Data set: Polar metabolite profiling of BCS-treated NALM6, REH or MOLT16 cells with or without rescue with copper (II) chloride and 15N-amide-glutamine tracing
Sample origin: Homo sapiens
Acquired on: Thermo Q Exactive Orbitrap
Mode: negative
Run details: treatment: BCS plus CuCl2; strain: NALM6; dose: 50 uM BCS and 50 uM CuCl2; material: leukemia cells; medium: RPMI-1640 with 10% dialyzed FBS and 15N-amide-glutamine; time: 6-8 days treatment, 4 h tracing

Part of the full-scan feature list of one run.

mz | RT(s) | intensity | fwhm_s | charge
282.021 | 668 | 5.1e5 | 3 | -
289.116 | 668 | 4.7e5 | 11 | -
158.926 | 668 | 3.5e5 | 16 | -
155.001 | 668 | 3.4e5 | 15 | -
423.256 | 668 | 3.3e5 | 6 | -
332.063 | 668 | 3.2e5 | 21 | -
189.053 | 668 | 2.8e5 | 16 | -
517.971 | 668 | 2.8e5 | 12 | 2
86.001 | 668 | 2.4e5 | 9 | -
518.968 | 668 | 2.0e5 | 9 | -
497.139 | 668 | 2.0e5 | 9 | -
380.037 | 668 | 1.7e5 | 18 | -
428.016 | 669 | 2.4e6 | 15 | 1
367.487 | 669 | 5.3e5 | 7 | 2
737.975 | 669 | 2.2e6 | 15 | 1
128.037 | 669 | 1.4e6 | 228 | -
78.959 | 669 | 1.2e6 | 16 | -
279.053 | 669 | 9.2e5 | 28 | 1
368.484 | 669 | 8.0e5 | 10 | 2
136.042 | 669 | 7.3e5 | 18 | -
545.970 | 669 | 3.3e5 | 12 | -
422.799 | 669 | 2.9e5 | 8 | -
378.037 | 669 | 2.8e5 | 25 | -
83.025 | 669 | 2.6e5 | 19 | -
393.906 | 669 | 2.2e5 | 12 | -
233.155 | 669 | 1.8e5 | 16 | -
303.036 | 670 | 4.1e5 | 16 | -
423.062 | 670 | 3.1e5 | 19 | -
506.991 | 671 | 2.2e6 | 15 | -
117.021 | 671 | 1.4e6 | 18 | -
265.471 | 671 | 9.1e5 | 12 | -
134.049 | 671 | 7.5e5 | 18 | -
369.484 | 671 | 1.8e5 | 9 | -
135.027 | 672 | 1.4e6 | 6 | -
264.974 | 672 | 1.3e6 | 14 | -
135.045 | 672 | 2.0e5 | 10 | -
308.981 | 672 | 2.0e5 | 14 | -
403.992 | 673 | 4.8e5 | 16 | -
379.033 | 674 | 1.1e6 | 35 | -
135.016 | 674 | 3.1e5 | 12 | -
266.052 | 674 | 2.1e5 | 9 | -
363.069 | 675 | 7.4e5 | 28 | -
423.254 | 675 | 2.8e5 | 3 | -
112.989 | 675 | 2.6e5 | 4 | -
104.036 | 675 | 2.4e5 | 12 | -
402.996 | 675 | 2.2e5 | 8 | -
291.084 | 675 | 2.1e5 | 36 | -
177.005 | 675 | 1.8e5 | 13 | -
87.009 | 677 | 1.3e6 | 4 | -
380.065 | 677 | 5.3e5 | 12 | -
176.021 | 677 | 2.3e5 | 15 | -
309.047 | 677 | 2.3e5 | 13 | -
335.074 | 678 | 2.5e5 | 12 | 1
93.035 | 678 | 1.7e5 | 466 | -
363.038 | 679 | 4.6e5 | 21 | -
368.009 | 679 | 2.9e5 | 10 | -
132.032 | 679 | 2.6e5 | 15 | -
155.001 | 679 | 2.4e5 | 6 | -
112.990 | 679 | 2.4e5 | 4 | -
213.080 | 679 | 1.9e5 | 278 | -
241.013 | 681 | 1.7e5 | 9 | -
259.023 | 681 | 2.2e5 | 13 | -
135.026 | 682 | 9.8e5 | 12 | -
357.971 | 684 | 3.6e5 | 13 | -
317.016 | 684 | 2.9e5 | 12 | -
199.172 | 684 | 2.0e5 | 468 | -
372.004 | 684 | 1.7e5 | 14 | 1
459.002 | 685 | 4.6e5 | 28 | -
201.053 | 685 | 7.8e5 | 13 | -
205.036 | 685 | 2.8e5 | 12 | -
71.014 | 685 | 2.8e5 | 39 | -
373.101 | 685 | 1.7e5 | 13 | -
261.949 | 687 | 1.5e6 | 15 | 1
135.037 | 687 | 8.4e5 | 21 | -
341.073 | 687 | 6.4e5 | 13 | 1
391.033 | 688 | 5.9e5 | 7 | 1
602.988 | 688 | 4.0e5 | 3 | -
381.049 | 688 | 2.8e5 | 3 | -
259.985 | 688 | 2.1e5 | 3 | -
667.025 | 688 | 2.3e5 | 27 | -
197.997 | 688 | 1.7e5 | 7 | -
155.002 | 690 | 3.4e5 | 6 | -
239.004 | 690 | 3.1e5 | 23 | -
362.996 | 690 | 2.9e5 | 13 | 1
438.995 | 690 | 1.9e5 | 19 | 1
128.001 | 691 | 2.6e6 | 42 | -
421.043 | 691 | 9.9e5 | 25 | -
135.073 | 691 | 4.0e5 | 18 | -
154.977 | 691 | 2.6e5 | 12 | -
112.990 | 691 | 2.4e5 | 6 | -
451.074 | 691 | 2.1e5 | 16 | 1
184.987 | 693 | 1.5e6 | 18 | -
135.026 | 693 | 6.2e5 | 10 | -
134.047 | 693 | 5.3e5 | 13 | 1
206.032 | 694 | 1.0e6 | 19 | 1
316.012 | 694 | 1.7e5 | 10 | -
334.023 | 696 | 2.8e5 | 12 | -
246.991 | 696 | 2.3e5 | 7 | -
334.011 | 696 | 1.3e6 | 12 | -
365.018 | 696 | 1.9e5 | 13 | 1
488.051 | 697 | 2.5e5 | 15 | 1
149.011 | 697 | 7.0e5 | 15 | -
403.032 | 697 | 5.1e5 | 21 | -
214.018 | 697 | 4.5e5 | 43 | -
263.022 | 697 | 3.3e5 | 10 | -
144.032 | 697 | 2.4e5 | 52 | -
158.011 | 697 | 2.0e5 | 45 | -
350.054 | 697 | 1.7e5 | 15 | -
404.028 | 698 | 2.0e6 | 21 | 1
235.047 | 698 | 2.5e5 | 14 | -
293.051 | 698 | 2.1e5 | 27 | -
87.009 | 699 | 1.0e6 | 10 | -
232.028 | 699 | 2.3e5 | 29 | -
135.039 | 699 | 2.1e5 | 12 | -
333.047 | 699 | 1.8e5 | 17 | -
81.046 | 699 | 1.8e5 | 215 | -
188.021 | 700 | 9.2e5 | 43 | -
359.074 | 700 | 2.9e5 | 15 | -
450.090 | 700 | 1.9e5 | 18 | -
335.043 | 703 | 4.8e5 | 21 | -
156.014 | 703 | 4.1e5 | 519 | -
126.021 | 703 | 1.8e5 | 30 | -
99.009 | 705 | 6.2e5 | 7 | -
337.023 | 705 | 5.4e5 | 9 | 1
440.999 | 705 | 2.3e5 | 9 | -
461.017 | 705 | 1.9e5 | 9 | -
744.086 | 705 | 1.7e5 | 19 | -
439.035 | 706 | 8.0e5 | 11 | 1
578.960 | 706 | 2.5e5 | 24 | 1
313.005 | 706 | 2.5e6 | 36 | -
424.043 | 706 | 2.5e6 | 11 | -
409.100 | 706 | 7.3e5 | 21 | 1
312.008 | 706 | 5.7e5 | 38 | -
367.050 | 706 | 4.3e5 | 10 | 1
237.026 | 706 | 4.2e5 | 25 | -
426.070 | 706 | 3.4e5 | 24 | -
365.036 | 706 | 3.2e5 | 19 | -
405.048 | 706 | 3.1e5 | 13 | -
285.026 | 706 | 2.1e5 | 15 | 1
168.982 | 706 | 1.9e5 | 15 | -
87.009 | 708 | 1.6e6 | 18 | -
267.036 | 708 | 9.7e5 | 13 | -
406.044 | 708 | 9.4e5 | 18 | 1
362.085 | 708 | 8.4e5 | 13 | 1
417.053 | 708 | 6.6e5 | 9 | 1
155.002 | 708 | 3.6e5 | 22 | -
140.982 | 708 | 2.8e5 | 10 | -
348.058 | 708 | 2.5e5 | 19 | -
395.027 | 708 | 2.4e5 | 34 | -
112.990 | 708 | 2.3e5 | 15 | -
442.054 | 708 | 2.2e5 | 12 | -
397.061 | 708 | 2.2e5 | 12 | -
393.049 | 708 | 2.2e5 | 15 | -
371.539 | 708 | 1.9e5 | 9 | 2
383.065 | 708 | 1.7e5 | 10 | 1
426.058 | 709 | 2.9e6 | 9 | -
100.989 | 709 | 1.6e6 | 9 | -
443.014 | 709 | 5.1e5 | 10 | 1
381.049 | 709 | 3.4e5 | 18 | -
611.146 | 709 | 3.0e5 | 15 | -
419.068 | 709 | 1.8e5 | 10 | -
443.027 | 709 | 1.7e5 | 12 | -
424.055 | 710 | 1.5e6 | 17 | -
441.051 | 711 | 1.6e6 | 13 | -
99.009 | 711 | 6.5e5 | 185 | -
423.058 | 711 | 3.9e5 | 18 | -
673.071 | 711 | 2.7e5 | 10 | 1
453.090 | 711 | 2.4e5 | 21 | -
381.079 | 711 | 2.1e5 | 19 | 1
457.025 | 711 | 1.9e5 | 11 | -
671.056 | 711 | 1.8e5 | 12 | 1
449.037 | 711 | 1.8e5 | 11 | -
279.036 | 712 | 2.0e5 | 14 | -
165.048 | 712 | 4.9e5 | 13 | -
305.063 | 713 | 3.7e5 | 13 | -
306.016 | 714 | 1.9e6 | 11 | -
304.997 | 714 | 1.4e6 | 9 | 1
336.058 | 714 | 8.4e5 | 16 | 1
242.032 | 714 | 6.2e5 | 13 | 1
322.972 | 714 | 5.3e5 | 12 | -
617.154 | 714 | 5.0e5 | 12 | -
304.000 | 714 | 3.5e5 | 12 | -
89.010 | 714 | 3.3e5 | 10 | -
161.028 | 714 | 2.5e5 | 12 | -
439.022 | 714 | 1.8e5 | 6 | -
201.053 | 715 | 5.9e5 | 18 | -
340.983 | 715 | 4.1e5 | 10 | 1
235.028 | 715 | 4.1e5 | 16 | -
418.960 | 715 | 2.7e5 | 12 | 1
314.007 | 715 | 1.9e5 | 24 | -
263.022 | 716 | 4.8e5 | 12 | -
292.068 | 716 | 2.8e5 | 17 | 1
278.016 | 717 | 6.8e5 | 19 | -
321.008 | 717 | 5.7e5 | 16 | -
132.997 | 717 | 4.6e5 | 14 | -
233.012 | 717 | 4.0e5 | 12 | -
204.981 | 717 | 3.1e5 | 12 | -
377.013 | 717 | 3.1e5 | 10 | 1
245.012 | 717 | 2.7e5 | 9 | -
591.068 | 717 | 2.6e5 | 12 | 1
273.007 | 717 | 2.4e5 | 12 | -
78.959 | 717 | 2.3e5 | 18 | -
588.076 | 717 | 2.0e5 | 13 | 1
300.914 | 717 | 1.7e5 | 9 | -
298.917 | 718 | 1.9e6 | 9 | -
148.956 | 718 | 1.6e6 | 14 | -
364.053 | 718 | 1.4e6 | 15 | 1
296.026 | 718 | 8.5e5 | 18 | -
202.943 | 718 | 3.1e5 | 12 | -
304.012 | 718 | 2.2e5 | 12 | -
319.985 | 718 | 1.8e5 | 15 | -
166.976 | 720 | 6.7e5 | 14 | -
128.970 | 720 | 5.8e5 | 12 | -
88.991 | 720 | 4.2e5 | 11 | -
290.948 | 720 | 3.5e5 | 12 | 1
265.021 | 720 | 2.8e5 | 22 | -
215.057 | 720 | 2.6e5 | 15 | -
289.002 | 720 | 2.3e5 | 14 | -
221.940 | 720 | 2.3e5 | 12 | -
299.917 | 720 | 1.8e5 | 11 | -
186.966 | 720 | 1.8e5 | 15 | -
210.973 | 721 | 8.5e5 | 14 | -
200.966 | 721 | 5.8e5 | 14 | -
88.966 | 721 | 3.1e5 | 6 | -
209.977 | 721 | 2.5e5 | 15 | -
277.018 | 721 | 2.5e5 | 15 | -
270.940 | 721 | 2.1e5 | 15 | -
432.986 | 721 | 1.8e5 | 11 | -
110.972 | 723 | 4.8e5 | 17 | -
88.985 | 723 | 4.1e5 | 15 | -
287.954 | 723 | 2.4e5 | 13 | -
288.950 | 724 | 7.9e5 | 15 | -
335.063 | 724 | 9.9e5 | 77 | -
247.058 | 724 | 2.2e5 | 12 | -
309.047 | 724 | 2.1e5 | 21 | -
275.019 | 725 | 3.6e5 | 11 | -
261.073 | 726 | 3.6e5 | 14 | 1
595.924 | 729 | 3.2e5 | 12 | 1
272.042 | 729 | 1.7e5 | 15 | -
320.063 | 730 | 3.0e5 | 23 | -
231.016 | 730 | 3.3e5 | 14 | -
304.983 | 730 | 3.2e5 | 11 | -
118.944 | 730 | 2.3e5 | 12 | -
112.990 | 730 | 1.9e5 | 12 | -
235.010 | 731 | 8.3e5 | 14 | 1
390.982 | 731 | 4.1e5 | 21 | 1
96.960 | 732 | 2.4e6 | 14 | -
409.044 | 732 | 9.3e5 | 22 | 1
194.929 | 732 | 2.8e5 | 11 | -
408.048 | 732 | 2.4e5 | 18 | -
482.962 | 733 | 3.1e6 | 15 | -
504.931 | 733 | 8.8e5 | 16 | -
78.959 | 733 | 4.0e5 | 15 | -
402.996 | 733 | 3.9e5 | 15 | -
142.016 | 733 | 2.8e5 | 21 | -
445.009 | 733 | 2.7e5 | 15 | 1
494.944 | 733 | 2.1e5 | 9 | 2
174.042 | 733 | 1.8e5 | 15 | -
442.018 | 733 | 1.7e5 | 16 | -
505.928 | 734 | 3.1e6 | 15 | 1
252.461 | 734 | 2.1e6 | 15 | 2
403.993 | 734 | 1.2e6 | 15 | 1
251.963 | 735 | 6.6e5 | 14 | -
392.904 | 735 | 4.3e5 | 15 | -
391.033 | 735 | 3.8e5 | 23 | 1
253.459 | 735 | 2.8e5 | 12 | -
440.050 | 735 | 2.1e5 | 10 | -
290.968 | 736 | 5.9e5 | 15 | -
186.006 | 736 | 5.5e5 | 18 | -
365.037 | 736 | 3.1e5 | 17 | -
112.019 | 736 | 1.9e5 | 15 | -
351.039 | 736 | 1.7e5 | 12 | -
318.047 | 737 | 2.3e5 | 31 | -
294.994 | 738 | 5.5e5 | 19 | -
415.957 | 738 | 3.6e5 | 15 | 1
125.026 | 738 | 3.2e5 | 18 | -
193.025 | 738 | 3.0e5 | 20 | -
407.028 | 738 | 2.1e5 | 17 | 1
305.063 | 738 | 1.8e5 | 13 | -
124.018 | 741 | 4.4e5 | 17 | -
212.990 | 741 | 3.5e5 | 17 | -
123.010 | 741 | 2.7e5 | 36 | -
112.990 | 741 | 1.7e5 | 21 | -
338.989 | 742 | 3.1e6 | 18 | 1
111.010 | 742 | 2.3e6 | 26 | -
173.010 | 742 | 1.1e6 | 18 | 1
244.047 | 742 | 4.4e5 | 14 | 1
197.980 | 742 | 2.4e5 | 11 | -
372.971 | 742 | 2.4e5 | 21 | -
168.992 | 742 | 2.3e5 | 20 | -
163.026 | 744 | 2.3e6 | 17 | 1
360.972 | 744 | 1.9e5 | 21 | -
310.989 | 745 | 5.1e5 | 15 | -
388.967 | 745 | 2.7e5 | 14 | -
426.071 | 747 | 3.6e5 | 18 | 1
607.063 | 747 | 3.2e5 | 12 | -
106.997 | 750 | 7.0e5 | 30 | -
333.047 | 750 | 1.8e5 | 32 | -
252.468 | 751 | 8.9e5 | 15 | -
505.942 | 751 | 5.1e5 | 15 | -
251.969 | 751 | 4.0e5 | 15 | -
78.959 | 751 | 2.5e5 | 14 | -
201.042 | 751 | 1.9e5 | 21 | -
483.973 | 753 | 1.7e6 | 14 | 1
481.978 | 753 | 1.1e6 | 14 | -
482.976 | 753 | 9.6e5 | 15 | -
449.058 | 753 | 1.9e5 | 15 | -
382.064 | 753 | 3.9e5 | 15 | -
421.064 | 753 | 3.2e5 | 15 | -
504.946 | 753 | 2.4e5 | 15 | -
503.947 | 753 | 2.2e5 | 15 | -
404.006 | 754 | 1.8e5 | 20 | 1
147.031 | 754 | 1.3e6 | 36 | -
251.470 | 754 | 4.3e5 | 14 | -
110.993 | 756 | 1.3e6 | 8 | -
247.010 | 756 | 4.3e5 | 14 | -
252.968 | 756 | 2.6e5 | 14 | -
274.058 | 756 | 2.1e5 | 17 | 1
381.049 | 757 | 2.0e6 | 14 | 1
135.032 | 757 | 1.7e6 | 8 | -
151.995 | 757 | 5.2e5 | 8 | -
380.053 | 757 | 5.2e5 | 14 | -
337.042 | 757 | 3.8e5 | 29 | -
197.916 | 757 | 2.7e5 | 11 | -
184.027 | 759 | 2.2e5 | 14 | -
246.026 | 759 | 1.9e5 | 11 | -
362.042 | 759 | 1.7e5 | 14 | -
363.038 | 760 | 5.6e5 | 18 | -
153.991 | 760 | 3.4e5 | 8 | -
360.058 | 760 | 2.1e5 | 16 | 1
166.016 | 760 | 1.8e5 | 27 | -
305.076 | 760 | 1.7e5 | 11 | -
304.079 | 762 | 4.6e5 | 12 | -
197.997 | 762 | 2.1e6 | 17 | -
219.969 | 762 | 1.0e6 | 20 | -
140.037 | 762 | 3.2e5 | 14 | -
359.026 | 762 | 2.5e5 | 17 | 1
235.943 | 762 | 2.2e5 | 5 | -
154.995 | 762 | 2.1e5 | 18 | -
390.069 | 762 | 2.0e5 | 14 | -
291.036 | 763 | 1.7e5 | 20 | -
136.996 | 763 | 8.8e5 | 18 | -
198.000 | 763 | 7.4e5 | 6 | -
107.993 | 763 | 6.4e5 | 17 | -
154.005 | 763 | 5.7e5 | 18 | -
197.973 | 763 | 4.7e5 | 14 | -
91.022 | 763 | 4.5e5 | 369 | -
154.004 | 763 | 4.0e5 | 11 | -
139.995 | 763 | 3.1e5 | 18 | -
154.007 | 763 | 2.4e5 | 8 | -
319.031 | 765 | 5.6e5 | 17 | -
108.005 | 765 | 1.6e6 | 11 | -
151.995 | 765 | 1.2e6 | 14 | 1
251.042 | 765 | 2.5e5 | 16 | -
167.990 | 765 | 1.8e5 | 21 | -
177.042 | 765 | 1.8e5 | 14 | -
418.963 | 766 | 7.2e5 | 12 | -
197.912 | 767 | 1.0e6 | 14 | -
168.985 | 767 | 9.5e5 | 18 | -
135.988 | 767 | 9.2e5 | 17 | -
138.988 | 767 | 7.7e5 | 20 | -
197.975 | 767 | 7.5e5 | 14 | -
98.490 | 767 | 6.5e5 | 20 | -
153.947 | 767 | 2.9e5 | 14 | -
458.903 | 767 | 2.6e5 | 26 | -
123.988 | 767 | 2.4e5 | 17 | -
339.057 | 767 | 2.0e5 | 15 | -
164.019 | 767 | 1.9e5 | 18 | -
226.019 | 768 | 2.1e5 | 39 | -
197.980 | 768 | 2.0e6 | 18 | -
461.058 | 768 | 9.3e5 | 15 | 1
117.021 | 768 | 4.4e5 | 17 | -
349.042 | 768 | 2.9e5 | 15 | 1
125.008 | 768 | 2.5e5 | 18 | -
259.962 | 768 | 2.4e5 | 16 | -
440.945 | 768 | 1.7e5 | 12 | 1
378.049 | 770 | 3.2e5 | 18 | -
135.032 | 773 | 2.9e6 | 18 | -
257.982 | 773 | 1.1e6 | 3 | 1
425.039 | 773 | 2.6e5 | 6 | -
308.981 | 773 | 1.9e5 | 4 | -
131.000 | 773 | 1.8e5 | 54 | -
115.042 | 774 | 2.9e5 | 479 | -
216.016 | 776 | 1.1e6 | 41 | -
172.027 | 776 | 3.8e5 | 46 | -
337.960 | 776 | 2.5e5 | 14 | -
257.982 | 779 | 6.6e5 | 3 | 1
197.998 | 779 | 5.5e5 | 11 | -
134.995 | 779 | 2.6e5 | 23 | -
138.966 | 782 | 6.0e5 | 24 | -
427.054 | 782 | 5.8e5 | 24 | 1
116.989 | 782 | 1.8e5 | 17 | -
256.956 | 783 | 1.3e6 | 18 | 1
87.009 | 786 | 6.2e5 | 196 | -
116.001 | 786 | 1.8e5 | 45 | -
337.042 | 788 | 7.9e5 | 16 | 1
178.959 | 788 | 2.0e5 | 26 | -
116.989 | 788 | 1.8e5 | 14 | -
118.989 | 791 | 2.5e5 | 26 | -
271.473 | 791 | 2.2e5 | 16 | 2
